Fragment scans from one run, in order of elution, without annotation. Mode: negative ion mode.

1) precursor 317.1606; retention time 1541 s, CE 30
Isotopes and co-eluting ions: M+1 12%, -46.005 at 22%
59.0137  1000, 64.8945  191, 146.9665  253, 235.9741  434

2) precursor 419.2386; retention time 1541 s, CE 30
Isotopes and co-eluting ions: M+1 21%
59.0140  578, 141.0172  1000, 255.2324  699, 279.7528  438

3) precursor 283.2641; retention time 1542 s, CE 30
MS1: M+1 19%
118.9692  6, 283.2641  1000

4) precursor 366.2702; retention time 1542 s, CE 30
59.0140  132, 61.9883  178, 119.9471  531, 121.0294  1000, 143.9921  118, 203.0333  473, 284.2686  473, 307.9702  252, 308.9714  160

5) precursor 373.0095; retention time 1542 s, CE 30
59.0141  260, 61.9882  1000, 127.0013  462, 141.0163  390, 143.9913  336, 241.7747  208

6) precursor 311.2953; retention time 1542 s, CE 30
61.9883  314, 83.0248  287, 87.9360  198, 201.0415  212, 223.2073  505, 235.9730  480, 311.2981  1000

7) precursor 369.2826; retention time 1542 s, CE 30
59.0138  576, 61.9883  477, 99.0093  298, 141.0167  302, 146.9652  484, 287.9957  222, 369.2835  1000

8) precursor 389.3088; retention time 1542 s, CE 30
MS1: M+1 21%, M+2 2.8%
59.0138  1000, 61.9882  24, 143.9913  77

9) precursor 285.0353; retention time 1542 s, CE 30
55.9289  46, 59.0137  165, 95.9556  39, 121.0293  1000, 141.0166  74, 147.1747  38, 203.0322  285

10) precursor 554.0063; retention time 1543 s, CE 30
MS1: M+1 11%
143.9912  1000, 268.0177  150, 268.2763  149, 327.8935  162, 355.6674  153, 508.4221  158

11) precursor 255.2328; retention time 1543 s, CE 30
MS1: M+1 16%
255.1618  5, 255.2043  27, 255.2327  1000, 255.2872  6, 255.3033  7

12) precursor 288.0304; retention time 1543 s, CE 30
59.0138  1000, 61.9885  25, 185.9623  48, 203.9728  114, 227.9732  153, 228.9809  51

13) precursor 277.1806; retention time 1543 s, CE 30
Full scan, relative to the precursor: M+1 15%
62.9278  146, 143.4944  148, 196.3150  148, 277.1835  1000

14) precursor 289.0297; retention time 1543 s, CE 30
59.0138  1000, 60.0171  135, 204.9749  73, 228.9742  108, 229.9816  50

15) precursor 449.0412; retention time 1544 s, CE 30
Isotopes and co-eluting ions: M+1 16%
121.0296  605, 141.0172  325, 203.0322  1000, 256.8358  137, 435.7515  146

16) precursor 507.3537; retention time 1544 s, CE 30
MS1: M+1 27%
59.0139  1000, 141.7682  332, 178.9885  403, 299.4284  367

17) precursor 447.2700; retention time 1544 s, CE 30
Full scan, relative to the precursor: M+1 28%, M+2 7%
59.0138  290, 61.9883  166, 100.9336  57, 101.9339  27, 112.9855  27, 116.9724  52, 118.9694  398, 119.9468  601, 121.0293  26, 139.0070  22, 141.0168  458, 143.9912  140, 146.9651  76, 158.9756  47, 159.9773  21, 201.0261  48, 283.2642  1000, 365.2669  751, 366.2715  25, 405.2861  145

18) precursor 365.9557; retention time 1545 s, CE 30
59.0140  102, 61.9882  52, 76.9915  44, 119.9464  241, 161.0994  42, 201.0760  45, 283.2637  1000, 283.3007  55, 284.2684  183

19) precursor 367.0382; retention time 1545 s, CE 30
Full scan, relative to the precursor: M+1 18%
59.0138  82, 61.9882  29, 119.9472  27, 121.0294  1000, 121.9435  29, 141.0168  132, 203.0325  525, 283.2638  21, 284.2678  169, 285.2715  34, 308.9698  83, 324.9665  33

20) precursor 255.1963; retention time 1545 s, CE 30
255.2039  26, 255.2327  1000

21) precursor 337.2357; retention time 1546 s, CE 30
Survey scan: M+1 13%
59.0139  113, 59.0563  92, 255.2329  1000, 337.2397  120

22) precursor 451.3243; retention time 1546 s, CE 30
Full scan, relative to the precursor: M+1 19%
61.9882  192, 121.0293  1000, 141.0162  105, 143.9912  155, 146.9663  167, 154.1479  86, 154.9625  89, 191.7827  100, 206.0078  147, 423.1803  88

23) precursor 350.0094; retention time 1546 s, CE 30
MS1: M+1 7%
52.1304  187, 59.0139  542, 80.2304  180, 83.5881  153, 85.7702  160, 93.6783  187, 98.0548  157, 113.4971  178, 121.0292  1000

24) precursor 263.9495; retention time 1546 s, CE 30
76.8555  861, 79.5761  820, 80.0288  830, 81.5609  1000, 129.0871  802

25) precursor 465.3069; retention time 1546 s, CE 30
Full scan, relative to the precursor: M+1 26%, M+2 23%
59.0138  1000, 61.9886  166, 230.9452  146, 405.2862  375

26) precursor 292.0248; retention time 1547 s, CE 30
59.0138  596, 61.9884  1000, 87.0216  251, 193.1593  319, 248.2029  562

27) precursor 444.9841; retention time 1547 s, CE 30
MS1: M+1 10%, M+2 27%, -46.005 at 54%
51.1859  243, 61.7235  221, 63.1604  195, 116.9721  1000, 161.5672  232, 268.5208  198, 407.5424  239

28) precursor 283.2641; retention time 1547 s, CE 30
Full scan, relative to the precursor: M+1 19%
118.9697  6, 283.2642  1000

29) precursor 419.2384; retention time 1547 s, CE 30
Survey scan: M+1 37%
59.0135  530, 137.8381  355, 141.0171  1000, 151.8248  412, 252.7538  373, 255.2335  723, 272.1212  361, 275.0981  362, 337.2374  891

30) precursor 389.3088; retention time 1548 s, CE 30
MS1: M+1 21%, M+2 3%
59.0138  1000, 61.9883  24, 143.9910  65

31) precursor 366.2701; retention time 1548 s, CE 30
119.9466  671, 121.0294  1000, 121.9623  118, 141.0176  209, 143.9921  236, 189.2303  130, 203.0333  654, 233.0113  112, 284.2692  474

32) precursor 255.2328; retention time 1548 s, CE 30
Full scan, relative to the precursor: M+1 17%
255.1616  6, 255.2046  25, 255.2328  1000, 255.2871  5, 255.3032  7

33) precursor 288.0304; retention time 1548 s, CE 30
59.0138  1000, 61.9883  22, 185.9627  51, 203.9730  122, 227.9732  165, 228.9808  53

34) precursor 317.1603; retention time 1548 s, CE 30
55.2350  197, 55.5266  226, 59.0139  1000, 75.5390  213, 146.9668  310, 235.9730  525

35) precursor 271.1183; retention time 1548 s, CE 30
191.9974  970, 216.8757  813, 271.1197  1000

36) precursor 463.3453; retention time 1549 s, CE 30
59.0138  277, 144.9955  109, 283.2633  1000

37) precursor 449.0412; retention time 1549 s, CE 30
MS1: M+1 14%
59.0139  168, 121.0295  814, 141.0169  542, 194.1089  120, 203.0329  1000

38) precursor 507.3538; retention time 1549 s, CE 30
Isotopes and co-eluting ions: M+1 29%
59.0139  1000, 93.0964  291, 116.9729  335, 146.9663  335, 178.0926  315, 178.9892  349, 194.8434  294, 239.0134  260, 296.0102  380, 447.3328  333

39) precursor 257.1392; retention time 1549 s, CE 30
57.9701  848, 62.2901  812, 119.1969  803, 136.9715  1000, 142.6663  956, 176.6155  912

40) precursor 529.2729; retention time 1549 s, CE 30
61.9881  556, 119.9469  821, 141.0169  933, 162.0858  570, 217.0798  518, 283.2653  782, 365.2676  1000

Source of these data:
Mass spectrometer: Thermo Orbitrap ID-X Tribrid
Study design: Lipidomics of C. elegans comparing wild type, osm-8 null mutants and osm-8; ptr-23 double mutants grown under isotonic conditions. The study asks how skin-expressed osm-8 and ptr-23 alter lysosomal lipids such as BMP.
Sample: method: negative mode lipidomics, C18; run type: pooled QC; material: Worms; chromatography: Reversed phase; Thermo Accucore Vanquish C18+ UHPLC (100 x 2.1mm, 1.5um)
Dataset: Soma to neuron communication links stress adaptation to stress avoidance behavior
